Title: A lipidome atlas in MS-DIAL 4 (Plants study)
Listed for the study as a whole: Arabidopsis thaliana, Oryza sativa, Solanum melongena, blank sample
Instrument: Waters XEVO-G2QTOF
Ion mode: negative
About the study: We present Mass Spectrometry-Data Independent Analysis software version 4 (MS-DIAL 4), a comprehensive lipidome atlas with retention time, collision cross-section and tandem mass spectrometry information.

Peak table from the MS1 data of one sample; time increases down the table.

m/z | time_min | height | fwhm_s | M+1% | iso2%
670.446 | 7.83 | 2.8e2 | 2 | - | -
116.928 | 7.83 | 2.6e2 | 2 | - | -
947.757 | 7.85 | 3.2e2 | 1 | - | -
952.528 | 7.85 | 2.9e2 | 2 | - | -
573.529 | 7.85 | 7.8e2 | 10 | - | -
672.471 | 7.85 | 6.3e2 | 12 | - | -
697.480 | 7.85 | 4.6e2 | 5 | - | -
123.056 | 7.85 | 4.3e2 | 7 | - | -
320.716 | 7.85 | 2.9e2 | 2 | - | -
159.977 | 7.86 | 7.0e2 | 8 | - | -
535.548 | 7.86 | 5.3e2 | 2 | - | -
151.053 | 7.86 | 4.1e2 | 2 | - | -
245.944 | 7.86 | 2.8e2 | 3 | - | -
958.784 | 7.87 | 5.4e2 | 6 | - | -
101.937 | 7.87 | 3.9e2 | 2 | - | -
970.777 | 7.87 | 5.4e2 | 3 | - | -
862.689 | 7.87 | 4.4e2 | 4 | 61 | -
101.934 | 7.87 | 3.8e2 | 7 | - | -
693.445 | 7.87 | 3.2e2 | 2 | - | -
197.809 | 7.88 | 5.4e2 | 11 | - | -
134.035 | 7.88 | 2.9e2 | 5 | - | -
121.043 | 7.88 | 2.7e2 | 3 | - | -
739.464 | 7.88 | 2.4e2 | 3 | - | -
148.056 | 7.88 | 2.4e2 | 3 | - | -
219.848 | 7.89 | 3.7e2 | 4 | - | -
536.548 | 7.89 | 3.1e2 | 5 | - | -
694.446 | 7.89 | 2.9e2 | 5 | - | -
699.501 | 7.90 | 2.9e2 | 2 | - | -
127.049 | 7.90 | 2.5e2 | 4 | - | -
255.824 | 7.90 | 4.4e2 | 5 | - | -
231.934 | 7.90 | 4.3e2 | 2 | - | -
187.941 | 7.90 | 5.2e2 | 4 | - | -
150.067 | 7.90 | 4.1e2 | 2 | - | -
960.752 | 7.90 | 2.5e2 | 2 | - | -
224.901 | 7.91 | 2.7e2 | 2 | - | -
257.819 | 7.92 | 5.4e2 | 6 | - | -
144.883 | 7.92 | 5.1e2 | 13 | - | -
195.813 | 7.92 | 2.9e2 | 7 | - | -
126.030 | 7.92 | 2.5e2 | 2 | - | -
747.617 | 7.94 | 6.2e2 | 3 | - | -
